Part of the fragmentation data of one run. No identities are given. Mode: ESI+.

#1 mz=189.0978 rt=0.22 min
mz,intensity
68.9816,21
84.0807,31
84.9593,100
86.9926,32
87.9944,7
102.9709,9
105.0032,8
130.0856,5
141.1016,6
147.0500,6

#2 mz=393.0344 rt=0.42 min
mz,intensity
110.9754,5
138.9696,12
156.9805,100
157.9843,4
174.9911,89
175.9946,4
193.0020,45
211.0135,5
275.0073,25
293.0176,7

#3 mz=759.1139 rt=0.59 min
mz,intensity
121.0646,33
122.0681,3
138.0909,13
139.0960,1
540.0046,2
622.0287,100
623.0308,14
624.0353,2

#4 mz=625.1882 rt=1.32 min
mz,intensity
331.9538,2
393.9703,4
413.9755,3
455.9894,3
475.9953,3
477.9905,6
540.0062,13
558.0172,5
622.0287,100
623.0320,25

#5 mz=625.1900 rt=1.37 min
mz,intensity
393.9712,4
415.9736,3
455.9878,3
475.9929,4
477.9890,6
540.0063,14
541.0110,3
558.0157,5
622.0291,100
623.0314,26

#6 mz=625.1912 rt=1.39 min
mz,intensity
393.9722,4
413.9773,3
455.9872,3
475.9923,4
477.9897,5
540.0071,14
541.0085,3
558.0153,5
622.0285,100
623.0319,24

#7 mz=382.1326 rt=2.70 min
mz,intensity
85.0292,6
110.0713,6
129.1014,6
135.0295,5
152.0560,100
238.0904,14
268.0626,8
268.1035,18
316.1112,6
382.1275,11

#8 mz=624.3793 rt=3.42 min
mz,intensity
126.0543,3
195.1127,4
203.1028,7
300.1554,18
397.2081,30
398.2110,6
477.9901,5
540.0062,13
558.0148,4
622.0291,100

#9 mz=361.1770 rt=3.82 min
mz,intensity
110.0720,5
227.1188,20
228.1043,17
255.1130,25
259.1469,7
287.1394,100
288.1417,21
289.1262,6
329.1497,33
361.1751,7

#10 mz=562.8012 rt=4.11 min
mz,intensity
70.0653,15
173.1294,6
183.1116,7
201.1268,7
214.1213,6
215.1389,100
216.1408,14
241.0932,7
259.1025,5
503.1627,7

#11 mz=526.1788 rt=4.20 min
mz,intensity
86.0981,6
148.0049,8
387.1871,9
405.1966,6
485.1536,57
486.1531,12
503.1632,100
504.1682,19
505.1636,6
521.1744,9

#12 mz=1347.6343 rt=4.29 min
mz,intensity
351.2332,8
476.2479,55
477.2520,16
494.2577,58
495.2608,16
512.2682,100
513.2705,28
514.2728,10
1023.5289,18
1024.5332,11

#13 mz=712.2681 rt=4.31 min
mz,intensity
409.2371,2
532.2018,2
534.2461,6
550.2159,59
551.2199,15
552.2158,6
568.2255,9
569.2260,3
570.2307,2
712.2681,100

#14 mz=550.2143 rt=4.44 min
mz,intensity
148.0032,6
409.2353,5
460.2538,2
478.2630,2
498.2291,1
514.1920,3
532.2055,12
533.2098,4
534.2485,3
550.2150,100

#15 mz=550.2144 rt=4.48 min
mz,intensity
126.0220,8
148.0031,33
215.1380,13
409.2373,10
427.2463,14
500.2188,10
518.2258,24
532.1961,14
536.2351,39
550.2153,100

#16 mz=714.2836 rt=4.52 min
mz,intensity
411.2513,1
534.2236,2
536.2656,3
537.2686,1
552.2330,8
553.2338,2
573.3055,1
698.3208,5
699.3244,2
714.2837,100

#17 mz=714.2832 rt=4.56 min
mz,intensity
204.0868,16
536.2323,15
552.2297,51
553.2350,10
554.2390,20
555.2438,10
570.2417,21
698.3254,7
712.2668,9
714.2855,100

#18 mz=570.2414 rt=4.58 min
mz,intensity
257.1299,3
516.1882,5
534.2131,3
535.2101,3
549.3403,3
552.2288,19
554.2438,5
567.3499,6
568.2279,17
570.2408,100

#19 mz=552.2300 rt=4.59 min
mz,intensity
126.0220,31
148.0045,72
427.2464,74
429.2632,26
500.2462,33
518.2244,57
534.2259,25
536.2363,87
537.2344,27
552.2325,100

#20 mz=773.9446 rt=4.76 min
mz,intensity
126.0215,4
319.2428,6
337.2531,27
338.2569,7
462.2679,100
463.2714,30
464.2687,9
480.2783,25
481.2816,8
498.2888,12

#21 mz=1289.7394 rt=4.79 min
mz,intensity
462.2683,100
463.2714,29
480.2790,72
481.2823,22
498.2893,68
499.2923,20
516.2991,33
1031.5917,57
1032.5945,33
1033.5947,16

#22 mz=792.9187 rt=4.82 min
mz,intensity
337.2533,27
462.2674,100
463.2726,30
464.2705,10
480.2791,23
500.2147,36
501.2192,10
518.2244,11
538.2802,13
554.2469,13

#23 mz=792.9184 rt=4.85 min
mz,intensity
337.2526,30
338.2565,9
462.2681,100
463.2717,30
464.2682,9
480.2793,16
500.2159,31
501.2201,13
538.2804,17
554.2457,15

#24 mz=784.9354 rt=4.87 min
mz,intensity
337.2552,28
413.2694,14
462.2668,100
463.2693,30
480.2815,30
502.2604,22
520.2712,30
521.2756,12
538.2808,74
539.2829,20

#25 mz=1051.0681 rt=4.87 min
mz,intensity
337.2535,14
462.2680,79
463.2697,21
480.2794,46
481.2831,11
498.2897,29
516.2992,15
520.2723,25
538.2808,100
539.2850,27

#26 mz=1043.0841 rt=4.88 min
mz,intensity
337.2543,17
462.2679,100
463.2702,21
480.2791,49
481.2815,14
498.2885,29
516.2959,14
538.2806,52
539.2852,10
1031.5945,12

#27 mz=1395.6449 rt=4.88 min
mz,intensity
127.0389,13
169.0487,30
229.0706,54
289.0916,100
290.0948,16
439.3555,18
457.3669,12
462.2677,20
498.2894,12
682.3235,22

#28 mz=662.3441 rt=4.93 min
mz,intensity
126.0216,10
208.0641,7
319.2422,4
337.2529,22
338.2552,4
462.2676,100
463.2709,28
464.2716,9
480.2785,22
481.2813,4

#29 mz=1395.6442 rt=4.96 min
mz,intensity
109.0281,38
127.0389,13
163.0599,17
169.0494,100
229.0708,38
289.0921,58
421.3464,29
439.3581,47
440.3602,12
457.3681,32

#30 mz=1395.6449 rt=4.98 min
mz,intensity
109.0278,32
127.0405,12
163.0601,15
169.0493,100
229.0710,36
289.0919,50
421.3470,27
439.3572,39
440.3624,19
457.3691,33

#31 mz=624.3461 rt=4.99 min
mz,intensity
365.2842,3
393.2782,7
393.9720,3
411.2903,5
429.2999,8
475.9932,3
477.9893,4
540.0061,11
558.0167,4
622.0292,100

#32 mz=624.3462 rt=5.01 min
mz,intensity
393.9709,2
413.9760,2
415.9734,2
455.9878,2
475.9942,3
477.9910,5
540.0071,11
541.0097,1
558.0186,4
622.0288,100

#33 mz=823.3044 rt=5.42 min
mz,intensity
299.1398,100
300.1437,18
301.1172,17
441.1680,13
443.1807,28
475.1718,44
617.1968,11
647.2719,95
648.2776,35
823.3034,88

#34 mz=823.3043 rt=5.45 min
mz,intensity
299.1002,23
299.1391,50
300.1475,13
317.1149,23
461.1611,13
475.1717,74
476.1749,13
617.1940,14
647.2759,31
823.3041,100

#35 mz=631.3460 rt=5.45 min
mz,intensity
299.1433,10
301.1160,7
315.1329,4
455.3190,6
458.3973,4
517.2218,4
585.3389,8
586.3508,5
596.2865,6
631.3445,100

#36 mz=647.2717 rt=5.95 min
mz,intensity
115.0390,6
255.1129,10
271.1067,6
299.1391,100
300.1426,25
301.1201,7
327.1344,10
441.1662,12
443.1820,10
647.2717,42

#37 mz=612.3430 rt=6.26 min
mz,intensity
217.0313,6
381.3181,8
399.3249,10
417.3367,12
439.3187,100
440.3212,24
457.3319,29
458.3286,6
473.2982,9
491.2983,5

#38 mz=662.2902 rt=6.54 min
mz,intensity
190.0861,6
205.0974,5
255.1131,12
313.1549,100
314.1579,22
315.1346,10
341.1498,10
455.1814,15
457.1969,14
662.2911,15

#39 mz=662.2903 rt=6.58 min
mz,intensity
255.1128,12
300.1464,7
313.1546,100
314.1575,20
315.1340,8
329.1494,6
341.1496,10
455.1819,17
457.1978,13
662.2911,16

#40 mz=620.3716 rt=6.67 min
mz,intensity
331.9532,12
393.9716,21
413.9789,13
415.9749,18
455.9904,16
475.9959,21
477.9879,37
540.0067,100
541.0085,15
558.0173,32

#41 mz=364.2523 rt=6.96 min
mz,intensity
81.0706,7
83.0848,5
95.0839,25
108.0103,12
109.0999,13
123.1175,5
126.0209,100
128.0193,8
165.1630,8

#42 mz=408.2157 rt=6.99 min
mz,intensity
402.1920,3
405.2639,10
408.2157,100

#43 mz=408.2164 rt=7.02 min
mz,intensity
126.0225,4
364.2451,4
405.2623,31
406.2621,19
408.2158,100

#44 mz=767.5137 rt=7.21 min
mz,intensity
462.2673,3
641.3642,2
767.5117,100

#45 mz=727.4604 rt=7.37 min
mz,intensity
469.3698,15
645.3964,11
646.4000,7
727.4623,100

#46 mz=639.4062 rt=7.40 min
mz,intensity
639.4077,100

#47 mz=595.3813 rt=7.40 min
mz,intensity
313.1568,5
423.3247,11
595.3818,100

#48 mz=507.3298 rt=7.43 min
mz,intensity
141.0149,24
158.0417,27
327.9716,7
505.3114,4
507.3294,100

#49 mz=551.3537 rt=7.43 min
mz,intensity
345.2395,5
397.1858,5
491.2616,4
551.3556,100

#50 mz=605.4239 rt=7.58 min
mz,intensity
165.0929,11
605.4272,100

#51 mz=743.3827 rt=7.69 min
mz,intensity
743.3882,100

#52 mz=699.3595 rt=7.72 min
mz,intensity
699.3600,100

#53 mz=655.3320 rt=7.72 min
mz,intensity
322.2735,5
653.4297,3
655.3340,100

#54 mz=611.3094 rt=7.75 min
mz,intensity
147.0455,4
313.1542,2
611.3073,100

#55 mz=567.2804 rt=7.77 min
mz,intensity
566.6234,2
567.2828,100

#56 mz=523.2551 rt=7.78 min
mz,intensity
483.3587,5
484.3447,3
521.3365,4
523.2556,100

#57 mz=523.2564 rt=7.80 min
mz,intensity
391.2205,7
521.3385,6
523.2582,100

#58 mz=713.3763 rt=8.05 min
mz,intensity
80.9456,4
713.3747,100

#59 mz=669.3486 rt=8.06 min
mz,intensity
391.3074,4
550.3956,3
669.3493,100

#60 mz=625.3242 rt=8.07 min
mz,intensity
393.9710,4
413.9784,2
455.9874,2
475.9944,3
477.9882,6
540.0058,14
558.0167,4
622.0288,100
623.0320,26
625.3221,14

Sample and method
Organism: Acinonyx jubatus
Mass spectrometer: maXis
Study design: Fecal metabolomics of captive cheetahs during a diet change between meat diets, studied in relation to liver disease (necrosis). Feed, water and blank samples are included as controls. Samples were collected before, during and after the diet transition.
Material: feces
Method: C18 positive ESI maXis
Treatment: original diet (Special Beef)
Health: healthy
Data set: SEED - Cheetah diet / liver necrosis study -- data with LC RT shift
